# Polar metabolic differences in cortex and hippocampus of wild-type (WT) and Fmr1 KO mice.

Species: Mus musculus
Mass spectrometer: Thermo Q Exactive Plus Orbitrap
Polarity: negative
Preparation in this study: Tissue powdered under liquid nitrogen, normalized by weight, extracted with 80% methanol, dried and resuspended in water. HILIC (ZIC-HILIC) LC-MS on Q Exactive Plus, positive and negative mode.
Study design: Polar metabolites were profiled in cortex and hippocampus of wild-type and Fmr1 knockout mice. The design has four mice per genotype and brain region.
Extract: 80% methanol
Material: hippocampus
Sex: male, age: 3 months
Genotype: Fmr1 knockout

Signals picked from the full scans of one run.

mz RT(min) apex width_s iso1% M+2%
83.024 0.16 6.9e5 10 - -
90.008 0.25 2.3e5 9 - -
105.045 0.28 2.4e5 13 - -
109.039 0.38 5.1e5 18 - -
123.044 0.40 1.4e5 34 - -
90.008 0.42 2.8e5 10 - -
147.067 0.42 1.8e5 16 - -
109.039 0.47 5.0e5 6 - -
166.053 0.52 8.2e5 10 - -
109.039 0.55 7.4e5 10 - -
91.029 0.55 5.0e5 15 6 -
120.055 0.55 4.4e5 35 - -
105.045 0.55 3.7e5 10 - -
148.051 0.55 3.5e5 16 9 -
134.035 0.55 3.5e5 38 - -
121.051 0.55 3.3e5 22 - -
107.043 0.55 2.6e5 18 - -
90.008 0.55 2.6e5 18 - -
112.050 0.55 2.6e5 51 - -
136.050 0.55 2.5e5 31 - -
82.040 0.55 2.2e5 16 - -
122.035 0.55 2.2e5 23 - -
146.071 0.55 2.0e5 23 8 -
107.024 0.55 2.0e5 13 - -
124.050 0.62 1.5e5 4 - -
91.029 0.64 4.1e5 7 - -
225.089 0.64 9.9e4 3 - -
115.075 0.69 2.5e5 7 - -
76.969 0.76 5.0e5 9 - -
121.051 0.84 1.8e5 10 - -
109.039 0.89 4.4e5 6 - -
121.028 0.89 2.4e5 7 - -
105.045 0.91 2.4e5 16 9 -
116.927 0.91 1.5e5 28 - -
83.024 0.94 6.4e5 19 - -
130.040 0.94 3.7e5 19 - -
131.035 0.94 3.5e5 18 8 -
90.008 0.94 2.6e5 25 - -
175.062 0.94 1.6e5 18 - -
213.089 0.94 1.0e5 12 - -
200.093 0.94 8.3e4 13 - -
158.046 0.94 8.3e4 13 - -
190.073 0.94 7.7e4 13 - -
92.024 0.96 2.2e5 10 - -
123.044 0.98 1.4e5 42 - -
123.055 1.01 2.1e5 9 - -
128.034 1.01 1.2e5 34 - -
91.029 1.03 4.6e5 18 5 -
120.055 1.03 4.0e5 4 6 -
148.051 1.03 3.5e5 15 7 -
82.028 1.03 3.2e5 28 - -
134.035 1.03 3.1e5 29 - -
136.050 1.03 2.7e5 28 - -
150.066 1.03 2.6e5 29 9 -
82.040 1.03 2.3e5 28 - -
147.067 1.03 2.1e5 18 - -
124.050 1.03 2.0e5 15 - -
88.039 1.03 1.6e5 39 - -
110.035 1.03 1.5e5 26 - -
173.046 1.03 1.3e5 16 - -
111.055 1.03 9.6e4 16 - -
160.062 1.03 7.4e4 13 - -
237.089 1.03 7.2e4 4 - -
135.030 1.03 6.9e4 25 - -
134.046 1.03 6.7e4 45 - -
76.969 1.06 4.7e5 25 - -
109.039 1.20 7.6e5 6 - -
112.050 1.20 2.8e5 33 - -
124.050 1.20 2.1e5 18 - -
128.034 1.20 1.2e5 16 - -
134.071 1.20 9.9e4 10 - -
174.078 1.20 7.5e4 10 - -
91.029 1.23 4.9e5 9 - -
120.055 1.23 3.9e5 10 - -
130.040 1.23 3.5e5 12 9 -
118.040 1.23 3.4e5 9 - -
121.051 1.23 3.3e5 28 7 -
105.045 1.23 3.2e5 25 9 76
133.051 1.23 2.9e5 31 - -
92.024 1.23 2.7e5 15 - -
147.067 1.23 2.3e5 12 - -
123.055 1.23 2.2e5 18 - -
122.035 1.23 2.2e5 13 - -
172.062 1.23 1.5e5 28 - -
184.062 1.23 1.0e5 10 - -
216.089 1.23 9.6e4 12 - -
119.024 1.23 8.7e4 12 - -
161.082 1.23 8.4e4 29 - -
135.055 1.23 8.3e4 9 - -
201.077 1.23 8.1e4 13 - -
212.094 1.23 8.0e4 9 - -
162.078 1.23 7.5e4 13 - -
228.089 1.23 7.4e4 4 - -
135.066 1.23 7.2e4 10 - -
460.242 1.38 1.3e5 7 61 -
781.479 1.40 5.0e5 11 - -
89.618 1.40 4.9e5 6 - -
878.499 1.40 4.5e5 10 55 -
769.503 1.40 2.6e5 11 71 -
753.448 1.40 2.4e5 10 - -
449.250 1.40 1.9e5 11 55 -
854.499 1.40 1.9e5 10 - -
534.263 1.40 1.9e5 9 29 -
507.369 1.40 1.9e5 11 33 -
750.484 1.40 1.9e5 7 - -
439.247 1.40 1.8e5 9 - -
856.508 1.40 1.7e5 11 - -
349.242 1.40 1.4e5 12 - -
464.269 1.40 1.4e5 9 - -
917.539 1.40 1.3e5 7 - -
907.534 1.40 1.3e5 7 - -
430.758 1.40 1.2e5 9 - -
767.499 1.40 1.1e5 11 - -
448.751 1.40 1.0e5 6 - -
905.516 1.40 1.0e5 6 - -
426.745 1.40 9.9e4 10 - -
427.247 1.40 9.9e4 3 - -
153.991 1.40 9.8e4 6 - -
489.260 1.40 9.6e4 9 - -
437.436 1.40 9.2e4 7 - -
264.140 1.40 8.9e4 4 - -
661.440 1.40 5.2e5 9 43 -
440.761 1.40 3.7e5 9 59 -
485.282 1.40 2.8e5 13 31 -
462.257 1.40 2.5e5 10 62 -
424.253 1.40 1.6e5 11 - -
486.257 1.40 1.2e5 6 - -
519.775 1.40 1.1e5 8 - -
411.269 1.40 7.7e4 5 - -
881.520 1.42 7.9e5 10 - -
820.526 1.42 7.8e5 11 36 -
463.265 1.42 5.3e5 11 57 -
782.500 1.42 4.5e5 10 44 -
860.594 1.42 4.4e5 17 53 -
489.277 1.42 4.2e5 9 30 -
402.745 1.42 4.2e5 9 44 -
721.503 1.42 4.0e5 13 38 -
435.288 1.42 3.8e5 14 36 -
95.282 1.42 3.8e5 11 - -
403.753 1.42 3.3e5 11 56 -
91.395 1.42 3.0e5 9 - -
98.395 1.42 2.7e5 6 - -
876.587 1.42 2.7e5 14 56 -
886.601 1.42 2.7e5 6 - -
784.514 1.42 2.6e5 10 42 -
793.514 1.42 2.6e5 10 64 -
797.536 1.42 2.6e5 11 - -
98.172 1.42 2.4e5 11 - -
589.867 1.42 2.2e5 13 - -
89.729 1.42 2.1e5 10 - -
95.393 1.42 2.0e5 9 - -
383.353 1.42 1.6e5 12 - -
848.557 1.42 1.6e5 7 - -
371.282 1.42 1.6e5 19 - -
586.331 1.42 1.6e5 7 - -
92.837 1.42 1.5e5 7 - -
409.311 1.42 1.5e5 10 - -
949.530 1.42 1.5e5 7 - -
861.546 1.42 1.4e5 9 - -
850.524 1.42 1.4e5 6 - -
931.519 1.42 1.3e5 7 - -
898.510 1.42 1.3e5 7 - -
91.507 1.42 1.2e5 9 - -
511.356 1.42 1.1e5 6 - -
779.462 1.42 1.1e5 6 - -
711.371 1.42 1.1e5 6 - -
437.304 1.42 1.1e5 6 - -
325.167 1.42 9.6e4 6 - -
507.515 1.42 8.9e4 8 - -
386.761 1.42 8.4e4 4 - -
86.503 1.42 7.8e4 6 - -
518.266 1.42 7.3e4 4 - -
422.742 1.42 7.3e4 3 - -
418.214 1.42 7.0e4 3 - -
458.256 1.42 6.7e4 6 - -
474.258 1.42 4.2e5 8 49 -
335.187 1.42 3.0e5 11 25 -
353.216 1.42 2.4e5 12 - -
474.362 1.42 2.0e5 10 - -
373.245 1.42 1.4e5 6 - -
462.205 1.42 1.4e5 11 - -
332.174 1.42 1.3e5 11 51 -
329.047 1.42 1.2e5 6 - -
451.452 1.42 1.2e5 10 - -
535.400 1.42 1.0e5 10 - -
423.384 1.42 7.3e4 6 - -
606.380 1.42 6.7e4 6 - -
641.091 1.44 7.6e5 9 33 18
418.777 1.44 7.4e5 16 68 -
809.515 1.44 7.1e5 14 - -
92.839 1.44 7.0e5 11 - -
98.508 1.44 5.2e5 11 - -
341.196 1.44 4.2e5 17 - -
92.725 1.44 4.0e5 9 - -
339.327 1.44 3.4e5 14 33 -
758.498 1.44 3.3e5 9 46 -
423.751 1.44 3.2e5 13 - -
909.550 1.44 3.1e5 13 77 -
855.503 1.44 2.7e5 10 - -
475.264 1.44 2.7e5 11 35 -
